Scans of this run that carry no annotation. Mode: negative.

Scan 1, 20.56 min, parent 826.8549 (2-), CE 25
94.4751=12, 97.4780=40, 112.9843=100, 116.3768=11, 180.9724=15, 248.9600=78, 316.9469=43, 384.9337=31, 452.9224=18, 520.9146=20, 538.0475=14, 675.4448=15, 1222.1516=14, 1474.4373=17

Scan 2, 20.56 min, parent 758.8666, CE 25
77.9340=13, 97.1169=12, 112.9844=100, 147.8631=15, 178.0699=14, 248.9600=72, 316.9476=34, 319.2829=14, 319.9605=16, 326.9906=15, 384.9339=30, 452.9214=24, 652.2717=20, 705.8306=15

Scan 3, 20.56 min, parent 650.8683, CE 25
116.8521=8, 143.1499=11, 174.9555=79, 242.9431=100, 310.9312=27, 378.9193=14, 442.2324=8

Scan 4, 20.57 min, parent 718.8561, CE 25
103.9195=9, 112.9845=9, 117.0130=8, 174.9553=65, 242.9434=100, 310.9311=58, 378.9187=37, 425.9031=10, 475.7596=9

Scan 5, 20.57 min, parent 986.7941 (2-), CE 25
85.1824=25, 85.5623=26, 97.4757=39, 97.4811=28, 112.9840=75, 127.8926=25, 142.1715=27, 236.0352=27, 238.9320=68, 248.9595=39, 306.9187=100, 316.9485=38, 374.9060=69, 433.8411=25, 442.8958=44, 510.8814=53, 541.4953=26, 578.8691=45, 581.0260=76, 1489.3540=27, 1538.4908=30, 1744.9639=35

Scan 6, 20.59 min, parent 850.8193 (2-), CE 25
97.4779=77, 100.8638=14, 102.9553=34, 112.9842=48, 180.9738=20, 224.8393=12, 238.9318=80, 248.9612=28, 297.8227=15, 306.9184=100, 316.9488=20, 369.9660=12, 374.9081=51, 388.7882=15, 419.2041=14, 435.1949=16, 442.8112=14, 442.8943=41, 483.6651=16, 667.8715=15, 723.2294=15, 838.2132=16

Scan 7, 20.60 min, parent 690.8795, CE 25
112.9844=100, 248.9605=47, 249.2718=20, 581.0275=62

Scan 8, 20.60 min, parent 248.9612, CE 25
112.9843=100

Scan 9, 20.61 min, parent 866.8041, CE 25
112.9840=25, 200.9541=7, 254.9166=30, 322.9046=94, 390.8911=100, 458.8793=82, 526.8654=49, 584.5010=9, 594.8459=13, 760.1889=7

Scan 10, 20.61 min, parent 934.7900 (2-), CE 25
76.1643=11, 92.9302=10, 97.4770=49, 112.9839=39, 116.9560=9, 120.1104=9, 215.5839=10, 254.9179=15, 322.9035=40, 390.8926=99, 458.8796=100, 526.8671=85, 594.8596=55, 662.8386=20, 1220.2574=12, 1551.4508=14, 1786.3729=13

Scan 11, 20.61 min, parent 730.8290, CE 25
89.0452=6, 102.9551=9, 112.9847=11, 156.8943=6, 238.9316=9, 248.9609=10, 254.9169=54, 322.9049=100, 354.6636=6, 390.8927=49, 458.8787=34, 477.7918=7, 526.8667=11

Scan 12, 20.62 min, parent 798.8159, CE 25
80.1115=6, 104.0461=6, 112.9843=11, 238.9301=10, 254.9161=47, 259.7870=7, 306.9184=7, 322.9042=100, 380.4476=8, 390.8916=73, 458.8777=62, 526.8673=38, 664.4797=8, 691.0457=8

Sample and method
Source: Homo sapiens
MS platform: Thermo Q Exactive Orbitrap
Sample: blank or medium control
Sample: strain: RCC4; medium: DMEM with 10% fetal bovine serum; extract: methanol-chloroform lipid extraction; material: renal cancer cells; genotype: control shRNA (shNC); method: negative ion mode
Dataset: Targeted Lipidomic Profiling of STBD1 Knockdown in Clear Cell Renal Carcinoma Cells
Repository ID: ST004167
